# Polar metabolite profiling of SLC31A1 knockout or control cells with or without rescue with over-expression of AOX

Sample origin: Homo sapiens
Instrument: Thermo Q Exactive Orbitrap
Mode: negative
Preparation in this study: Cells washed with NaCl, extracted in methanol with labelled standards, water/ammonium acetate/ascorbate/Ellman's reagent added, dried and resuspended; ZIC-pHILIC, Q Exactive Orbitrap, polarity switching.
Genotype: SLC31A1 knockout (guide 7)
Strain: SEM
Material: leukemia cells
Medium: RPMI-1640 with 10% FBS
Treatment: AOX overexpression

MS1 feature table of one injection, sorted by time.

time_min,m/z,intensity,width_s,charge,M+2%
17.99,377.910,1.4e5,26,-,-
17.99,555.827,1.3e5,9,-,-
17.99,83.726,1.1e5,15,-,-
17.99,73.978,1.1e5,9,-,-
17.99,612.309,1.0e5,9,-,-
17.99,351.962,8.9e4,10,-,-
18.01,254.930,9.2e4,19,-,-
18.02,653.799,5.7e5,18,-,-
18.02,162.953,5.3e5,15,-,-
18.02,760.761,2.3e5,4,-,-
18.02,82.973,2.2e5,28,-,-
18.02,720.770,2.0e5,15,-,-
18.02,266.929,1.7e5,4,-,-
18.02,257.922,1.7e5,22,-,-
18.02,100.002,1.4e5,26,-,-
18.02,229.966,1.3e5,8,-,-
18.02,123.003,1.3e5,9,-,-
18.02,172.958,1.2e5,6,-,-
18.02,335.058,8.9e4,22,-,-
18.02,412.886,8.8e4,15,-,-
18.04,184.968,1.4e6,40,-,-
18.04,296.908,7.9e5,26,-,-
18.04,124.002,6.1e5,16,-,-
18.04,873.384,3.5e5,26,-,-
18.04,580.815,2.6e5,3,-,-
18.04,163.016,2.3e5,19,-,-
18.04,182.989,2.1e5,28,-,-
18.04,199.956,1.1e5,10,-,-
18.04,189.009,9.9e4,9,-,-
18.04,295.039,9.2e4,29,-,-
18.04,352.946,8.1e4,9,-,-
18.06,162.967,5.8e5,15,-,-
18.06,294.890,2.4e5,6,-,-
18.06,845.230,2.3e5,7,-,-
18.06,878.714,2.2e5,10,-,-
18.06,122.025,1.7e5,6,-,-
18.06,966.018,1.5e5,10,-,-
18.06,114.020,1.0e5,10,-,-
18.06,718.272,9.9e4,10,-,-
18.09,162.906,2.3e5,9,-,-
18.09,101.989,1.3e5,16,-,-
18.09,204.966,1.1e5,7,-,-
18.09,188.871,8.0e4,7,-,-
18.09,338.931,7.3e4,9,-,-
18.11,122.963,1.8e5,13,-,-
18.11,162.969,1.8e5,9,-,-
18.11,123.004,9.8e4,10,-,-
18.16,799.731,2.4e5,9,1,-
18.16,127.004,2.3e5,6,-,-
18.16,794.732,1.5e5,4,-,-
18.16,188.931,1.5e5,9,-,-
18.16,938.681,1.1e5,9,-,-
18.16,905.697,1.1e5,7,-,-
18.16,103.028,9.1e4,15,-,-
18.18,673.770,3.7e5,9,-,-
18.19,162.954,3.6e5,12,-,-
18.19,620.786,3.6e5,9,1,-
18.19,162.955,3.4e5,7,-,-
18.19,726.752,3.3e5,10,-,-
18.19,567.802,3.0e5,8,1,-
18.19,852.716,1.5e5,9,-,-
18.19,694.268,1.2e5,9,2,-
18.19,454.352,9.9e4,4,-,-
18.19,621.288,7.7e4,7,2,-
18.21,693.766,3.4e5,10,1,-
18.21,534.815,7.9e4,7,-,-
18.21,408.856,1.5e6,10,1,-
18.21,355.873,1.3e6,12,1,-
18.21,375.869,1.2e6,9,-,-
18.21,946.672,4.2e5,9,-,-
18.21,640.783,3.6e5,10,-,-
18.21,746.747,3.0e5,9,-,-
18.21,779.735,2.5e5,10,-,-
18.21,461.838,2.5e5,6,-,-
18.21,587.799,2.0e5,7,-,-
18.21,832.716,1.9e5,10,-,-
18.21,774.733,1.9e5,9,-,-
18.21,409.357,1.6e5,7,-,-
18.21,356.375,1.1e5,10,-,-
18.21,523.810,1.1e5,12,-,-
18.21,674.272,9.5e4,4,-,-
18.21,538.838,8.5e4,9,-,-
18.21,860.702,8.2e4,6,-,-
18.21,880.698,7.5e4,6,-,-
18.23,628.774,1.0e6,11,1,9
18.23,668.766,2.4e5,11,1,16
18.24,562.801,9.2e5,11,1,11
18.24,840.706,7.4e5,10,1,-
18.24,734.738,5.8e5,9,1,-
18.24,754.737,1.7e5,9,-,-
18.24,681.757,1.7e5,9,-,-
18.24,787.722,1.6e5,4,-,-
18.24,924.684,1.5e5,9,-,-
18.24,595.786,1.5e5,6,-,-
18.24,807.719,1.3e5,7,-,-
18.24,162.906,1.2e5,10,-,-
18.24,481.830,1.1e5,10,-,-
18.24,524.805,1.1e5,11,-,-
18.24,893.686,7.4e4,6,-,-
18.25,522.806,1.4e6,12,-,-
18.25,575.789,1.3e5,9,1,-
18.25,376.871,1.3e5,11,-,-
18.26,326.909,2.9e5,16,-,-
18.26,432.873,2.2e5,12,-,-
18.26,392.881,2.1e5,12,-,-
18.26,415.859,2.0e5,10,-,-
18.26,325.925,1.8e5,12,-,-
18.26,701.753,1.7e5,10,-,-
18.26,648.770,1.6e5,9,1,-
18.26,684.742,1.4e5,11,-,-
18.26,376.371,1.3e5,6,-,-
18.26,112.988,1.2e5,7,-,-
18.26,500.824,1.2e5,9,-,-
18.26,815.705,1.0e5,6,-,-
18.26,359.871,9.4e4,7,-,-
18.26,378.866,8.5e4,13,-,-
18.29,312.876,4.1e5,18,-,-
18.29,856.681,3.4e5,9,-,-
18.29,383.857,2.5e5,12,1,-
18.29,962.646,1.8e5,9,-,-
18.29,288.896,1.8e5,9,-,-
18.29,636.760,1.7e5,6,1,-
18.29,762.725,1.6e5,7,-,-
18.29,689.744,1.5e5,9,1,-
18.29,709.739,1.4e5,10,-,-
18.29,498.845,1.4e5,12,-,-
18.29,246.910,1.3e5,21,-,-
18.29,477.811,1.3e5,9,-,-
18.29,469.824,1.3e5,10,1,-
18.29,219.961,1.3e5,26,-,-
18.29,293.899,1.0e5,13,-,-
18.29,848.693,9.4e4,6,-,-
18.29,664.743,8.9e4,8,-,-
18.30,363.860,4.6e5,10,-,-
18.30,418.840,2.5e5,12,-,-
18.31,750.715,3.2e5,9,1,-
18.31,309.894,2.3e5,16,-,-
18.31,272.901,1.6e5,15,-,-
18.31,717.726,1.5e5,6,-,-
18.31,656.756,1.3e5,9,-,-
18.31,742.725,1.2e5,9,-,-
18.31,206.918,1.1e5,26,-,-
18.31,514.819,9.8e4,11,-,-
18.31,803.695,9.4e4,7,-,-
18.33,284.899,5.1e5,16,-,-
18.33,644.747,4.4e5,11,1,24
18.33,578.774,3.8e5,13,1,-
18.33,311.881,2.2e5,16,-,-
18.33,583.777,1.1e5,7,1,-
18.34,139.976,1.1e6,9,-,-
18.34,472.809,1.0e6,12,1,15
18.34,538.780,7.7e5,12,1,13
18.34,206.912,7.3e5,24,-,-
18.34,180.932,4.0e5,23,-,-
18.34,286.917,3.9e5,16,-,-
18.34,424.829,3.2e5,12,1,-
18.34,285.933,2.6e5,21,-,-
18.34,371.847,1.9e5,15,1,-
18.34,978.619,1.6e5,7,-,-
18.34,203.929,1.3e5,21,-,-
18.34,705.718,1.1e5,6,-,-
18.34,603.773,1.1e5,9,1,-
18.34,516.798,1.1e5,6,-,-
18.34,112.988,1.1e5,4,-,-
18.34,206.929,1.0e5,29,-,-
18.34,448.847,1.0e5,9,-,-
18.34,611.762,1.0e5,6,1,-
18.34,591.763,8.8e4,12,1,-
18.34,778.697,8.4e4,7,-,-
18.34,180.938,8.0e4,12,-,-
18.34,672.730,8.0e4,11,1,-
18.35,391.842,1.8e5,16,1,-
18.35,697.731,1.2e5,7,-,-
18.35,364.860,8.7e4,12,-,-
18.36,554.756,3.7e5,24,-,-
18.36,269.901,3.0e5,19,-,-
18.36,660.721,3.0e5,22,-,-
18.36,368.843,2.8e5,20,-,-
18.36,766.689,2.1e5,17,1,-
18.36,872.654,1.9e5,13,-,-
18.36,302.891,1.9e5,26,-,-
18.36,342.884,1.6e5,18,-,-
18.36,304.870,1.2e5,23,-,-
18.36,758.701,1.2e5,8,-,-
18.36,556.754,1.1e5,14,-,-
18.36,700.715,9.9e4,12,-,-
18.36,652.735,9.4e4,11,1,-
18.36,725.713,8.8e4,9,-,-
18.36,312.894,8.6e4,18,-,-
18.36,994.592,8.2e4,20,-,-
18.36,619.749,8.1e4,12,1,-
18.39,205.917,2.1e5,24,-,-
18.39,782.662,1.6e5,24,-,-
18.41,488.783,4.9e5,23,-,-
18.41,220.945,3.9e5,18,-,-
18.41,180.952,2.3e5,24,-,-
18.41,594.748,2.2e5,23,-,-
18.41,676.697,1.7e5,20,-,-
18.41,440.804,1.5e5,18,1,-
18.41,325.868,1.5e5,15,-,-
